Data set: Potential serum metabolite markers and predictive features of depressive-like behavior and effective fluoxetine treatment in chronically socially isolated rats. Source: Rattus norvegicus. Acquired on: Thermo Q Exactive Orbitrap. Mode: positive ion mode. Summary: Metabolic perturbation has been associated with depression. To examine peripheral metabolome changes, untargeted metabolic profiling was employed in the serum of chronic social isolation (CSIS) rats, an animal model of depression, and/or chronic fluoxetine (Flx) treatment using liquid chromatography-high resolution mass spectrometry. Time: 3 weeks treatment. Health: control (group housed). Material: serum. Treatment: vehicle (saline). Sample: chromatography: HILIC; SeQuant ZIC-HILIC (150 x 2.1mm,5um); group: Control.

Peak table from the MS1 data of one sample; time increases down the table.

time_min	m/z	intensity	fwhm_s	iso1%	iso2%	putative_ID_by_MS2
9.11	536.3705	1.8e6	13	-	-
9.17	520.3396	2.4e8	13	29	-	LPC 18:2, C26H50NO7P [M+H]+
9.17	510.3548	2.2e7	17	27	6
9.17	508.3393	2.9e6	17	27	-
9.23	496.3397	5.6e8	17	27	4	LPC 16:0, C24H50NO7P [M+H]+
9.23	83.0603	1.3e8	26	4	-
9.23	150.0582	8.8e7	10	5	5	Methionine, C5H11NO2S [M+H]+
9.23	133.0317	1.4e7	10	6	5	C5H9O2S+
9.23	518.3231	2.6e6	20	20	-	C26H49NO7P+
9.23	138.0484	2.3e6	10	-	-
9.28	494.3238	3.9e7	13	26	-
9.28	482.3238	3.2e7	13	24	4
9.28	156.0719	1.3e7	10	-	-
9.28	146.0922	7.3e6	10	-	-	4-guanidinobutanoic acid, C5H11N3O2 [M+H]+
9.28	104.0527	3.0e6	10	-	-	C4H10NS+
9.28	118.0860	2.6e6	49	-	-
9.34	468.3080	3.9e7	13	24	4	LPC 14:0, C22H46NO7P [M+H]+
9.34	510.3920	3.0e6	10	28	-
9.34	560.3336	3.0e6	13	32	-
9.39	83.0602	1.2e8	33	5	-
9.39	508.3753	1.2e7	10	28	-
9.39	161.0788	4.6e6	10	-	-
9.39	186.1122	4.3e6	13	-	-	C9H16NO3+
9.39	248.1486	2.5e6	13	12	-	CAR 4:0;O, C11H21NO5 [M+H]+
9.39	144.1017	2.0e6	10	-	-
9.45	482.3597	2.2e7	13	24	4
9.45	100.0755	4.9e6	23	-	-
9.45	271.1395	4.1e6	13	-	-	C11H19N4O4+
9.50	112.0503	1.0e8	13	-	-
9.50	244.0921	5.6e7	13	10	-
9.50	487.1772	2.9e7	13	-	-
9.50	72.0805	3.5e6	13	-	-
9.50	536.3335	2.2e6	16	28	-
9.50	141.1132	1.8e6	23	-	-
9.56	162.1121	3.4e8	13	8	-	C7H16NO3+
9.56	198.0967	2.1e7	16	6	1
9.56	150.1121	1.8e6	13	-	-
9.61	118.0860	7.2e8	13	0	-
9.61	72.0807	1.5e8	9	4	-
9.61	119.0893	4.0e7	13	2	-
9.61	124.0998	4.0e7	13	-	-
9.61	148.0965	1.1e7	13	-	-	Hydroxyisoleucine, C6H13NO3 [M+H]+
9.61	77.0911	7.5e6	13	-	-
9.61	298.1487	6.5e6	13	-	-	C11H24NO8+
9.61	130.0859	4.8e6	10	-	-
9.61	294.1537	3.5e6	19	12	-	C12H24NO7+
9.61	96.0806	3.1e6	13	-	-	C6H10N+
9.61	147.0761	2.2e6	10	-	-
9.61	159.1124	1.8e6	16	-	-
9.66	261.1438	1.3e7	13	11	-	C11H21N2O5+
9.66	167.0481	3.4e6	9	-	-	C4H11N2O3S+
9.66	276.1433	2.0e6	19	11	-	C12H22NO6+
9.71	132.1017	1.5e7	16	6	-	C6H14NO2+
9.71	158.1228	3.3e6	10	-	-
9.77	158.1173	6.3e8	13	9	-
9.77	157.0970	4.1e6	13	5	-	C7H13N2O2+
9.77	159.1145	2.1e6	13	-	-
9.82	83.0603	1.0e8	13	0	-
9.93	131.0813	7.8e6	13	-	-	C5H11N2O2+
9.99	144.1016	4.1e8	13	8	-
9.99	83.0602	9.5e7	32	-	-
9.99	287.1955	4.5e6	10	-	-
9.99	95.0602	3.1e6	48	-	-	C5H7N2+
9.99	338.0491	2.1e6	20	-	-
10.04	235.1647	1.4e8	13	11	1
10.04	182.0808	1.3e8	13	10	-
10.04	136.0754	4.3e7	13	9	-	C8H10NO+
10.04	261.1801	3.1e7	13	12	-
10.04	165.0543	2.3e7	13	11	-	C9H9O3+
10.04	123.0437	2.1e7	13	9	-
10.04	130.0860	1.6e7	16	7	-
10.04	192.1079	1.5e7	13	-	-
10.04	119.0488	1.0e7	13	9	-
10.04	118.0813	8.9e6	13	-	-
10.04	147.0436	8.2e6	13	11	-	C9H7O2+
10.04	118.0895	6.4e6	16	12	87
10.04	145.0991	5.8e6	13	-	-
10.04	119.0831	4.9e6	19	-	-
10.04	118.0655	4.5e6	13	12	-
10.04	118.0801	3.6e6	16	-	-
10.04	130.0673	2.3e6	13	-	-
10.04	174.0845	2.3e6	13	-	-
10.04	118.0929	1.9e6	16	-	-
10.09	118.0860	1.3e9	16	0	-
10.09	119.0893	7.4e7	19	2	-
10.09	198.0968	1.7e7	13	6	-
10.14	138.0547	8.7e7	13	8	-
10.14	70.0648	2.0e6	19	-	-
10.20	84.0635	4.7e6	39	-	-
10.20	140.0678	4.5e6	10	-	-
10.20	257.1464	2.9e6	16	-	-
10.25	116.0704	1.0e9	13	0	-	C5H10NO2+
10.25	117.0736	5.8e7	10	2	-
10.25	81.0446	7.8e6	35	-	-
10.25	231.1333	4.9e6	10	-	-	C10H19N2O4+
10.25	71.0684	3.6e6	13	-	-
10.25	75.0755	3.5e6	13	-	-
10.25	177.1342	2.7e6	16	-	-
10.25	121.0807	1.8e6	10	-	-
10.30	117.0739	2.8e7	10	5	-
10.30	104.0705	1.7e7	10	15	-
10.30	160.0964	1.8e6	13	-	-
10.36	83.0603	9.3e7	16	-	-
10.36	60.0558	2.5e6	13	-	-
10.41	100.0756	2.9e6	30	-	-
10.41	132.1017	2.0e6	43	-	-	C6H14NO2+
10.41	178.0859	1.7e6	13	-	-	C10H12NO2+
10.47	83.0602	8.4e7	40	-	-
10.47	86.9085	3.4e6	10	-	-
10.47	141.1133	2.0e6	13	6	-
10.52	79.9895	2.5e6	13	-	-
10.58	81.0446	6.9e6	36	-	-
10.58	156.0419	4.6e6	10	5	7
10.63	265.1110	3.5e6	36	11	4	Thiamine, C12H17N4OS [M]+
10.69	122.9243	6.7e7	13	1	15
10.69	79.9896	6.1e7	13	2	9
10.69	290.8464	4.5e7	13	3	29
10.69	206.8855	3.0e7	13	-	-
10.69	458.7690	1.4e7	13	-	-
10.69	542.7303	1.0e7	13	-	-
10.69	374.8076	9.0e6	13	-	-
10.69	208.8835	6.5e6	13	-	-
10.69	460.7669	5.7e6	13	-	-
10.69	544.7282	5.2e6	13	-	-
10.69	626.6911	5.1e6	13	-	-
10.69	710.6522	3.2e6	13	-	-
10.69	376.8055	2.9e6	13	-	-
10.69	628.6892	2.9e6	13	-	-
10.69	794.6132	2.1e6	13	-	-
10.80	200.0679	2.9e7	13	7	7	C7H15KNO3+
10.85	162.1122	1.1e9	10	11	1	C7H16NO3+
10.85	102.0911	1.9e6	13	-	-	C5H12NO+
10.91	162.1193	1.0e7	13	-	-
10.91	162.1051	9.7e6	19	-	-
10.91	162.1066	9.3e6	13	-	-
10.91	323.2166	8.3e6	13	15	-
10.91	162.1178	6.4e6	19	-	-
10.91	163.1095	5.5e6	19	7	-
10.91	162.1213	4.9e6	16	-	-
10.91	247.1393	2.8e6	10	-	-	C9H19N4O4+
10.91	162.1010	2.8e6	13	-	-
10.91	117.0656	2.7e6	13	-	-	C4H9N2O2+
10.91	103.0388	2.6e6	13	-	-
10.96	162.1030	4.3e6	16	-	-
10.96	189.1228	2.5e6	10	-	-
10.96	162.1233	2.3e6	23	-	-
10.96	74.0963	2.3e6	23	-	-
10.96	104.1068	1.9e6	23	-	-	C5H14NO+
10.96	184.0938	1.7e6	16	-	-
11.02	157.0971	1.7e7	13	7	-
11.07	83.0602	8.5e7	26	4	-
11.07	81.0447	6.7e6	10	6	2
11.12	238.0986	6.3e6	29	13	29	Ketamine, C13H16ClNO [M+H]+
11.12	84.0635	4.1e6	20	-	-
11.12	95.0602	3.0e6	19	-	-
11.12	100.0755	2.3e6	71	-	-
11.12	241.1539	1.9e6	16	-	-
11.18	126.0217	1.8e8	10	-	-
11.18	148.0036	3.2e7	10	-	-
11.18	132.0652	2.1e7	10	-	-
11.18	229.1541	1.8e7	16	11	-	C11H21N2O3+
11.18	105.0419	1.6e7	13	-	-
11.18	90.0547	1.2e7	13	-	-
11.18	120.0653	2.2e6	13	-	-
11.29	226.9510	2.0e8	39	-	-
11.29	90.9765	1.4e8	29	1	-
11.29	134.0186	4.8e7	10	-	-
11.29	269.9930	2.6e7	10	-	-
11.29	300.0035	1.3e7	10	-	-
11.29	473.9551	9.2e6	10	-	-
11.29	405.9676	8.3e6	10	-	-
11.29	541.9424	6.8e6	10	-	-
11.29	337.9802	6.2e6	10	-	-
11.29	609.9296	5.2e6	10	-	-
11.29	232.0163	4.5e6	10	-	-
11.29	677.9167	4.1e6	10	-	-
11.29	202.0059	3.8e6	10	-	-
11.29	745.9039	3.4e6	10	-	-
11.29	813.8909	3.1e6	10	-	-
11.29	172.9794	2.4e6	42	-	-
11.29	639.9399	2.2e6	10	-	-
11.34	64.0159	2.6e8	13	0	-
11.34	105.0422	2.0e8	36	5	-	C4H6N2Na+
11.34	90.0549	6.0e7	16	4	-
11.34	65.0192	7.8e6	13	-	-
11.34	367.9907	4.4e6	10	-	-
11.34	435.9782	4.1e6	10	-	-
11.34	503.9656	4.0e6	13	-	-
11.34	571.9530	2.8e6	13	-	-
11.34	135.0026	2.0e6	45	-	-
11.39	132.0766	2.0e8	10	4	-	C4H10N3O2+
11.39	294.9382	4.1e7	42	-	-
11.39	176.0404	3.2e7	10	4	-
11.39	136.0479	2.2e7	10	-	-
11.39	240.9665	5.8e6	36	5	-
11.39	81.0448	3.7e6	32	-	-
11.39	515.9770	3.5e6	10	-	-
11.39	64.0176	2.6e6	23	5	-
11.39	308.9537	2.3e6	36	-	-
11.39	133.0736	2.2e6	10	-	-
11.39	175.1074	1.8e6	19	-	-
11.45	64.0159	3.1e8	19	0	-
11.45	362.9255	6.2e7	39	5	2
11.45	430.9130	5.9e7	32	7	2
11.45	154.0584	4.2e7	13	5	-
11.45	498.9003	4.0e7	32	8	3
11.45	566.8875	3.1e7	32	9	4
11.45	634.8746	2.6e7	29	9	4
11.45	702.8617	1.7e7	29	12	4
11.45	770.8489	1.3e7	29	13	4
11.45	838.8360	8.9e6	32	16	5
11.45	312.0147	8.0e6	10	-	-
11.45	244.0275	4.4e6	10	-	-
11.45	444.9284	4.2e6	36	8	4
11.45	219.0712	4.1e6	13	-	-
11.45	376.9410	3.9e6	36	9	-
11.45	804.8426	3.7e6	26	12	-
11.45	380.0020	3.6e6	10	-	-
11.45	447.9895	3.5e6	10	-	-
11.45	197.0893	3.4e6	13	-	-
11.45	512.9158	3.4e6	36	9	4
11.45	580.9030	3.0e6	32	14	-
11.45	668.8681	2.6e6	29	11	-
11.45	648.8903	2.4e6	29	13	4
11.45	199.9903	1.8e6	29	6	-
11.50	65.0192	7.1e6	23	-	-
11.56	64.0159	2.2e8	10	0	-
11.56	736.8553	3.2e6	26	12	-
11.56	872.8297	1.8e6	23	15	-
11.61	90.0549	5.0e6	19	-	-
11.72	64.0159	1.5e8	20	-	-
11.72	214.0058	1.9e7	13	5	-
11.72	192.0239	1.7e7	13	-	-
11.72	281.9930	1.5e7	13	-	-
11.72	349.9802	6.6e6	13	-	-
11.72	417.9675	6.4e6	13	-	-
11.72	485.9549	5.3e6	13	-	-
11.72	553.9421	3.6e6	13	-	-
11.72	621.9293	3.1e6	13	-	-
11.72	689.9163	2.2e6	10	-	-
11.72	162.0246	2.2e6	13	-	-
11.77	129.0656	1.8e7	13	6	-	C5H9N2O2+
11.77	173.0295	6.7e6	10	-	-
11.83	83.0602	7.3e7	33	-	-	C4H7N2+
11.88	81.0446	6.4e6	42	-	-
11.94	327.0145	1.1e7	13	7	-
11.94	395.0018	4.8e6	13	-	-
11.94	462.9891	3.3e6	13	-	-
11.94	230.0953	2.3e6	13	-	-	Ergothioneine, C9H16N3O2S [M]+
11.94	252.0772	2.2e6	13	-	-
11.99	191.0400	1.1e8	13	5	-
11.99	359.0905	1.8e7	10	-	-
11.99	259.0272	7.4e6	13	6	-
11.99	76.0392	7.1e6	10	7	-
11.99	427.0779	4.2e6	13	-	-
12.04	147.0762	1.6e8	10	6	1
12.04	130.0497	1.1e8	10	-	-
12.04	83.0603	7.8e7	19	-	-	C4H7N2+
12.04	171.0761	8.8e6	10	-	-
12.04	120.0030	4.4e6	13	-	-
12.10	166.0529	8.3e6	13	-	-	Methionine sulfoxide, C5H11NO3S [M+H]+
12.10	81.0447	6.9e6	16	-	-
12.10	90.0548	3.3e6	36	-	-
12.10	188.0348	3.3e6	13	-	-
12.10	210.0167	2.7e6	13	4	-
12.10	95.0602	2.6e6	36	-	-	C5H7N2+
12.10	132.1017	2.2e6	49	-	-	C6H14NO2+
12.15	118.0861	4.1e6	52	6	6
12.15	100.0755	2.6e6	26	-	-	C5H10NO+
12.21	106.0497	8.9e7	13	4	1
12.21	133.0606	3.2e7	13	4	-
12.21	212.1002	6.2e6	10	-	-
12.21	150.0135	6.1e6	13	3	-
12.21	190.1183	4.7e6	10	-	-
12.21	177.0244	4.5e6	13	4	-
12.21	88.0392	4.1e6	10	3	-
12.21	110.0568	3.9e6	10	-	-
12.21	60.0446	2.7e6	13	-	-
12.37	83.0604	5.3e7	16	6	-
12.48	100.0756	2.7e6	23	-	-
12.48	95.0602	2.7e6	129	-	-	C5H7N2+
12.48	74.0964	2.0e6	39	-	-
12.65	83.0603	5.5e7	13	8	-
12.65	205.0816	6.7e6	13	8	-	Glutamylglycine, C7H12N2O5 [M+H]+
12.76	176.1027	1.0e8	13	7	1	Citrulline, C6H13N3O3 [M+H]+
12.76	83.0602	8.7e7	13	4	-
12.76	159.0762	6.9e7	13	7	-
12.76	198.0846	2.7e7	13	6	-
12.76	81.0447	6.9e6	49	-	-
12.76	113.0707	5.7e6	13	6	-	C5H9N2O+
12.76	116.0705	3.6e6	72	-	-	C5H10NO2+
12.76	118.0861	3.1e6	20	-	-
12.76	351.1978	3.0e6	13	-	-	C12H27N6O6+
12.76	132.1017	1.9e6	17	-	-
12.81	100.0755	2.9e6	20	-	-
12.98	74.0964	2.0e6	33	-	-
13.03	276.1184	1.2e7	13	10	-	C10H18N3O6+
13.03	403.2290	2.2e6	13	16	-
13.03	216.0628	1.7e6	13	-	-
13.37	255.0640	6.9e6	13	7	4
13.54	100.0756	2.9e6	24	-	-
13.54	118.0861	2.3e6	63	-	-	C5H12NO2+
13.59	81.0448	5.6e6	23	-	-
13.70	100.0755	3.0e6	26	-	-
13.81	83.0603	5.6e7	13	-	-
13.92	245.1855	3.4e6	13	13	-	C12H25N2O3+
13.92	258.1043	2.8e6	13	25	-
13.98	258.1097	2.2e8	16	9	1	C8H21NO6P+
13.98	83.0602	8.7e7	26	5	-
13.98	280.0914	2.1e7	20	8	1	Glycero-3-phosphocholine, C8H20NO6P [M+Na]+
13.98	537.1939	1.0e7	16	16	3	C16H40N2NaO12P2+
13.98	515.2119	7.4e6	13	18	3	C16H41N2O12P2+
13.98	184.0730	2.7e6	16	5	-	C5H15NO4P+
13.98	104.1068	2.4e6	20	6	-	C5H14NO+
14.14	100.0755	3.2e6	13	-	-
14.31	81.0447	5.8e6	16	-	-
14.31	74.0964	2.2e6	13	-	-
14.42	81.0447	5.6e6	20	-	-
14.53	245.1855	5.9e6	13	13	-	C12H25N2O3+
14.53	100.0755	3.9e6	40	-	-	C5H10NO+
14.86	151.0350	2.8e6	20	-	-
14.92	203.1499	1.4e7	13	8	-	C8H18N4O2 [M+H]+
14.97	83.0603	5.6e7	43	0	-
15.36	83.0603	5.8e7	33	-	-
15.36	188.1391	2.7e7	13	8	-	C8H18N3O2+
15.41	189.1343	2.0e6	13	-	-	C7H17N4O2+
15.74	74.0965	1.8e6	20	-	-
15.80	174.1235	4.4e6	13	8	-	NIO, C7H15N3O2 [M+H]+
15.91	170.0921	1.1e7	17	8	-
15.91	189.1343	5.2e6	23	7	-	C7H17N4O2+
15.91	124.0867	2.6e6	17	6	-	C6H10N3+
15.97	118.0860	1.8e6	20	-	-
15.97	276.1546	1.8e6	17	12	-	C11H22N3O5+
16.07	83.0602	7.7e7	43	5	-	C4H7N2+
16.13	156.0765	2.0e8	16	7	-	histidine, C6H9N3O2 [M+H]+
16.13	110.0711	4.8e7	16	6	-	C5H8N3+
16.13	165.0876	3.2e7	16	-	-
16.13	118.0789	1.0e7	16	-	-
16.13	81.0447	5.5e6	60	-	-
16.13	178.0582	4.1e6	20	8	-
16.13	95.0602	2.4e6	149	-	-	C5H7N2+
16.13	157.0735	2.1e6	13	6	-
16.18	100.0755	3.8e6	53	-	-
16.24	83.0602	7.1e7	20	5	-
16.24	118.0859	2.0e6	33	-	-
16.29	74.0963	2.9e6	43	-	-
16.35	161.1281	1.0e7	13	7	-	N-Methyllysine, C7H16N2O2 [M+H]+
16.40	175.1433	8.5e6	13	9	-	C8H19N2O2+
16.40	130.0860	1.9e6	16	7	-	C6H12NO2+
16.46	197.1004	2.8e6	16	7	-
16.51	175.1187	3.3e8	13	7	-	Arginine, C6H14N4O2 [M+H]+
16.51	83.0602	7.6e7	16	-	-
16.51	185.1267	1.7e7	13	-	-
16.51	349.2294	7.5e6	13	12	2	C12H29N8O4+
16.51	130.0972	5.0e6	13	5	-
16.51	176.1160	4.7e6	13	6	-
16.51	116.0703	3.9e6	16	-	-	C5H10NO2+
16.62	170.0921	2.6e7	16	8	-	C7H12N3O2+
16.68	191.1386	3.5e6	13	9	-
16.73	302.1337	1.7e6	13	-	-
16.79	74.0963	2.9e6	33	-	-
16.79	118.0861	1.8e6	248	-	-	C5H12NO2+
16.84	84.0806	1.6e7	20	6	-	C5H10N+
16.90	147.1125	3.2e8	13	0	-
16.90	130.0860	1.6e8	13	0	-	C6H12NO2+
16.90	148.1157	2.1e7	13	3	1
16.90	155.1265	1.1e7	13	-	-
16.90	131.0893	1.0e7	13	2	-
16.90	129.1020	5.7e6	13	6	-
16.90	137.1031	4.9e6	13	-	-
16.90	293.2172	1.7e6	13	13	-
17.01	100.0755	3.8e6	49	-	-	C5H10NO+
17.06	246.1806	8.1e6	13	11	-
17.12	241.1290	1.7e6	13	9	-	C10H17N4O3+
17.23	115.0864	4.6e6	10	6	-
17.29	189.1594	8.2e7	13	10	-
17.29	83.0603	6.5e7	37	4	-	C4H7N2+
17.29	133.0969	5.1e7	13	6	-
17.29	116.0704	2.7e7	13	6	-	C5H10NO2+
17.29	81.0447	4.9e6	37	-	-
17.29	100.0755	3.8e6	17	-	-
17.29	70.0651	3.7e6	13	4	-
17.51	81.0448	4.1e6	23	-	-
17.56	74.0964	2.9e6	54	-	-
17.67	84.0636	2.3e6	24	-	-
18.07	84.0636	2.3e6	30	-	-
18.13	309.1650	3.5e6	14	12	-
18.41	83.0603	4.2e7	13	-	-
18.52	83.0603	4.9e7	23	4	-
18.74	100.0756	3.9e6	64	-	-	C5H10NO+
18.85	83.0604	3.4e7	20	-	-
18.85	81.0448	3.3e6	14	-	-
19.02	100.0756	3.7e6	20	-	-	C5H10NO+
19.19	81.0447	4.0e6	27	-	-
19.19	74.0964	3.1e6	50	-	-
19.19	84.0636	2.3e6	34	-	-
19.19	188.1754	1.8e6	13	10	-
19.36	74.0963	3.4e6	50	-	-
19.52	95.0602	2.5e6	101	-	-	C5H7N2+
19.58	83.0602	4.8e7	27	6	-
